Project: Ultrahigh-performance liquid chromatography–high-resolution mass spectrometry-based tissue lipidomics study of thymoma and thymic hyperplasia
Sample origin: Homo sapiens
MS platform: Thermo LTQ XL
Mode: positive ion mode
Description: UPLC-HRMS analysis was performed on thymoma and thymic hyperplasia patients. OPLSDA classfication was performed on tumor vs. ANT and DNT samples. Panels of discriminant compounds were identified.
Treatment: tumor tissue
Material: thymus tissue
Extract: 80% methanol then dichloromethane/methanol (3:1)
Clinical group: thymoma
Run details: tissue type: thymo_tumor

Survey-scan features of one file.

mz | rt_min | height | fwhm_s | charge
794.058 | 6.87 | 1.1e4 | 10 | -
782.103 | 6.87 | 1.1e4 | 8 | -
782.896 | 6.87 | 9.7e3 | 8 | 2
782.169 | 6.87 | 8.8e3 | 5 | -
785.087 | 6.87 | 7.4e3 | 8 | -
781.943 | 6.87 | 6.7e3 | 6 | -
782.726 | 6.88 | 2.9e4 | 11 | -
782.407 | 6.88 | 2.8e4 | 7 | -
898.534 | 6.88 | 2.6e4 | 14 | -
783.474 | 6.88 | 2.4e4 | 13 | -
782.250 | 6.88 | 1.4e4 | 8 | -
782.915 | 6.88 | 1.1e4 | 10 | -
782.999 | 6.88 | 9.4e3 | 7 | -
783.847 | 6.88 | 9.3e3 | 13 | -
783.904 | 6.88 | 8.9e3 | 8 | -
782.133 | 6.88 | 8.1e3 | 10 | -
783.957 | 6.88 | 6.6e3 | 11 | -
806.550 | 6.88 | 5.7e3 | 13 | -
783.517 | 6.90 | 4.2e4 | 13 | 1
782.449 | 6.90 | 3.9e4 | 6 | -
785.596 | 6.90 | 2.3e4 | 9 | -
808.506 | 6.90 | 2.2e4 | 7 | -
784.541 | 6.90 | 1.9e4 | 5 | -
782.267 | 6.90 | 1.3e4 | 14 | -
808.478 | 6.90 | 1.3e4 | 12 | -
808.458 | 6.90 | 1.3e4 | 11 | -
784.679 | 6.90 | 1.1e4 | 9 | -
703.525 | 6.90 | 8.7e3 | 9 | -
198.979 | 6.90 | 5.8e3 | 7 | -
198.662 | 6.90 | 5.4e3 | 9 | -
830.563 | 6.91 | 2.0e4 | 12 | -
783.462 | 6.91 | 1.9e4 | 12 | -
784.621 | 6.91 | 1.7e4 | 11 | -
817.546 | 6.91 | 1.0e4 | 11 | -
808.370 | 6.91 | 9.0e3 | 6 | -
792.540 | 6.91 | 7.7e3 | 18 | -
116.106 | 6.91 | 7.7e3 | 17 | -
792.570 | 6.91 | 7.4e3 | 14 | -
811.261 | 6.91 | 5.6e3 | 8 | -
198.985 | 6.91 | 5.5e3 | 7 | -
783.525 | 6.93 | 3.3e4 | 5 | -
196.780 | 6.93 | 2.7e4 | 5 | -
202.148 | 6.93 | 1.8e4 | 13 | -
732.522 | 6.93 | 1.5e4 | 18 | 1
198.857 | 6.93 | 1.1e4 | 11 | -
202.399 | 6.93 | 1.0e4 | 12 | -
198.665 | 6.93 | 9.4e3 | 11 | -
281.326 | 6.93 | 5.4e3 | 14 | -
660.638 | 6.93 | 5.3e3 | 14 | -
809.611 | 6.94 | 5.2e4 | 10 | -
807.068 | 6.94 | 8.2e3 | 10 | -
822.595 | 6.94 | 6.7e3 | 10 | -
114.066 | 6.94 | 6.6e3 | 14 | -
782.300 | 6.94 | 5.8e3 | 5 | -
885.617 | 6.94 | 5.8e3 | 14 | -
808.234 | 6.94 | 5.3e3 | 5 | -
832.584 | 6.94 | 5.2e3 | 12 | -
924.550 | 6.96 | 1.7e4 | 9 | 1
732.606 | 6.96 | 9.5e3 | 18 | -
661.525 | 6.96 | 8.4e3 | 9 | -
742.574 | 6.96 | 6.3e3 | 16 | -
808.558 | 6.97 | 7.6e4 | 13 | -
808.651 | 6.97 | 3.1e4 | 11 | 1
808.508 | 6.97 | 2.8e4 | 11 | 1
888.594 | 6.97 | 1.5e4 | 15 | -
808.440 | 6.97 | 1.2e4 | 8 | -
831.566 | 6.97 | 1.1e4 | 10 | -
808.336 | 6.97 | 6.1e3 | 4 | -
633.626 | 6.97 | 5.5e3 | 19 | -
808.661 | 6.99 | 2.4e4 | 12 | 1
808.483 | 6.99 | 1.3e4 | 7 | -
904.587 | 6.99 | 1.3e4 | 11 | 1
928.586 | 6.99 | 1.3e4 | 9 | 1
754.573 | 6.99 | 1.1e4 | 7 | -
638.534 | 6.99 | 8.7e3 | 14 | -
833.586 | 6.99 | 5.5e3 | 12 | -
116.143 | 7.01 | 1.9e4 | 10 | -
884.612 | 7.01 | 1.0e4 | 12 | -
808.325 | 7.01 | 6.5e3 | 6 | -
808.731 | 7.01 | 6.4e3 | 6 | -
429.403 | 7.02 | 1.7e4 | 10 | 1
732.488 | 7.02 | 8.3e3 | 6 | -
732.617 | 7.02 | 7.8e3 | 11 | -
104.106 | 7.02 | 6.1e3 | 8 | -
183.140 | 7.02 | 5.1e3 | 12 | -
608.614 | 7.02 | 5.1e3 | 8 | -
115.122 | 7.04 | 2.2e4 | 10 | -
111.091 | 7.04 | 1.7e4 | 14 | -
790.571 | 7.04 | 1.6e4 | 11 | 1
436.340 | 7.04 | 1.2e4 | 10 | -
733.534 | 7.04 | 1.0e4 | 6 | -
889.595 | 7.04 | 8.5e3 | 15 | -
786.525 | 7.04 | 5.0e3 | 9 | -
780.586 | 7.05 | 7.7e3 | 10 | 1
136.061 | 7.05 | 5.1e3 | 15 | -
732.595 | 7.07 | 9.5e3 | 6 | -
816.551 | 7.07 | 5.9e3 | 17 | -
734.578 | 7.07 | 5.9e3 | 6 | -
754.535 | 7.07 | 5.5e3 | 15 | -
538.517 | 7.07 | 5.4e3 | 8 | -
